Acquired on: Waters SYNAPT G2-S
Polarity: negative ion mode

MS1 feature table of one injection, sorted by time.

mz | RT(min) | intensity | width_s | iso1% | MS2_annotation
199.097 | 4.35 | 1.1e4 | 17 | 10 |
286.040 | 4.35 | 9.9e3 | 17 | - |
409.149 | 4.35 | 7.0e3 | 21 | - |
430.182 | 4.35 | 3.8e3 | 24 | - |
341.029 | 4.35 | 3.5e3 | 24 | - |
259.097 | 4.43 | 3.7e4 | 34 | - |
260.096 | 4.43 | 2.1e4 | 21 | - |
282.135 | 4.43 | 1.2e4 | 16 | - |
285.040 | 4.43 | 9.8e3 | 24 | - |
263.005 | 4.43 | 8.5e3 | 21 | - |
368.116 | 4.43 | 4.0e3 | 21 | 28 |
373.186 | 4.49 | 4.3e5 | 16 | - |
441.173 | 4.49 | 3.5e4 | 12 | 21 |
263.128 | 4.49 | 2.0e4 | 17 | - |
364.997 | 4.49 | 1.7e4 | 33 | 18 |
229.017 | 4.49 | 1.4e4 | 61 | 14 |
395.170 | 4.49 | 6.9e3 | 20 | - |
285.170 | 4.49 | 4.9e3 | 24 | - |
456.157 | 4.55 | 1.9e4 | 12 | - |
439.160 | 4.55 | 1.6e4 | 20 | - |
241.087 | 4.55 | 1.1e4 | 29 | 15 |
347.170 | 4.55 | 1.1e4 | 12 | - |
433.207 | 4.55 | 1.0e4 | 24 | 22 |
463.123 | 4.55 | 7.4e3 | 25 | - |
321.043 | 4.63 | 1.1e6 | 29 | 13 |
262.112 | 4.63 | 8.9e3 | 13 | - |
257.082 | 4.63 | 8.7e3 | 29 | 15 |
175.025 | 4.63 | 7.1e3 | 17 | - |
440.993 | 4.63 | 6.9e3 | 29 | 17 |
367.049 | 4.63 | 5.3e3 | 29 | 29 |
665.076 | 4.63 | 4.9e3 | 24 | 43 |
389.031 | 4.63 | 3.7e3 | 34 | 29 |
155.108 | 4.69 | 4.7e4 | 17 | - |
221.079 | 4.69 | 3.0e4 | 17 | - |
199.097 | 4.69 | 2.1e4 | 17 | - |
387.202 | 4.69 | 1.9e4 | 20 | - |
343.025 | 4.69 | 1.8e4 | 32 | 21 |
240.124 | 4.69 | 1.1e4 | 12 | - |
266.140 | 4.69 | 9.6e3 | 22 | - |
379.143 | 4.69 | 9.3e3 | 25 | - |
319.047 | 4.69 | 8.8e3 | 17 | - |
341.029 | 4.69 | 6.4e3 | 29 | - |
273.171 | 4.69 | 6.3e3 | 17 | - |
265.144 | 4.69 | 5.1e3 | 17 | - |
334.132 | 4.69 | 4.3e3 | 17 | - |
349.002 | 4.77 | 3.1e5 | 34 | 14 |
269.045 | 4.77 | 1.6e5 | 32 | 14 |
256.155 | 4.77 | 9.4e3 | 13 | - |
263.129 | 4.77 | 4.7e3 | 20 | - |
320.153 | 4.77 | 3.9e3 | 20 | - |
375.166 | 4.83 | 8.2e4 | 17 | - |
383.171 | 4.83 | 1.7e4 | 34 | 21 |
397.148 | 4.83 | 1.4e4 | 29 | - |
287.107 | 4.83 | 9.8e3 | 12 | - |
391.197 | 4.83 | 8.6e3 | 17 | - |
507.150 | 4.83 | 4.7e3 | 25 | - |
379.012 | 4.83 | 3.6e3 | 34 | 27 |
513.071 | 4.91 | 6.0e3 | 95 | 26 |
797.156 | 4.91 | 3.7e3 | 29 | 43 |
155.108 | 4.97 | 2.4e4 | 17 | - |
221.079 | 4.97 | 2.3e4 | 17 | - |
199.097 | 4.97 | 1.3e4 | 17 | - |
409.177 | 4.97 | 8.1e3 | 25 | - |
203.129 | 5.03 | 4.6e4 | 12 | - |
284.150 | 5.03 | 1.6e4 | 12 | - |
281.139 | 5.03 | 1.2e4 | 12 | - |
387.165 | 5.03 | 8.4e3 | 15 | - |
370.984 | 5.03 | 3.5e3 | 32 | 23 |
385.186 | 5.11 | 8.2e4 | 13 | - |
433.113 | 5.11 | 1.5e4 | 13 | - | C21H21O10-
410.127 | 5.11 | 1.1e4 | 13 | - |
301.129 | 5.11 | 1.1e4 | 12 | - |
453.174 | 5.11 | 6.9e3 | 17 | - |
186.929 | 5.17 | 5.6e3 | 73 | - |
427.161 | 5.17 | 5.5e3 | 17 | - |
393.065 | 5.17 | 4.7e3 | 41 | 23 |
242.140 | 5.25 | 9.6e3 | 17 | - |
245.139 | 5.25 | 5.7e3 | 29 | 11 |
443.191 | 5.25 | 4.7e3 | 17 | 35 |
198.114 | 5.31 | 3.0e4 | 17 | 13 |
341.103 | 5.31 | 5.9e3 | 25 | - |
266.101 | 5.31 | 4.6e3 | 13 | - |
318.063 | 5.31 | 4.0e3 | 20 | - |
201.113 | 5.39 | 3.4e5 | 15 | 9 |
223.095 | 5.39 | 8.5e4 | 20 | 9 |
387.166 | 5.39 | 4.0e4 | 12 | - |
703.367 | 5.39 | 3.9e4 | 15 | 37 |
139.113 | 5.39 | 2.9e4 | 12 | 9 |
358.133 | 5.39 | 1.3e4 | 20 | - |
321.063 | 5.39 | 1.1e4 | 12 | - |
343.044 | 5.39 | 9.8e3 | 12 | 13 |
447.198 | 5.39 | 9.4e3 | 20 | - |
365.027 | 5.39 | 9.0e3 | 12 | - |
291.083 | 5.39 | 7.9e3 | 29 | - |
725.349 | 5.39 | 7.3e3 | 15 | - |
469.180 | 5.39 | 6.7e3 | 25 | 26 |
487.088 | 5.45 | 4.0e4 | 12 | - |
439.163 | 5.45 | 4.7e3 | 17 | - |
459.224 | 5.45 | 4.1e3 | 29 | - |
351.054 | 5.59 | 1.9e4 | 24 | 20 | C16H15O7S-
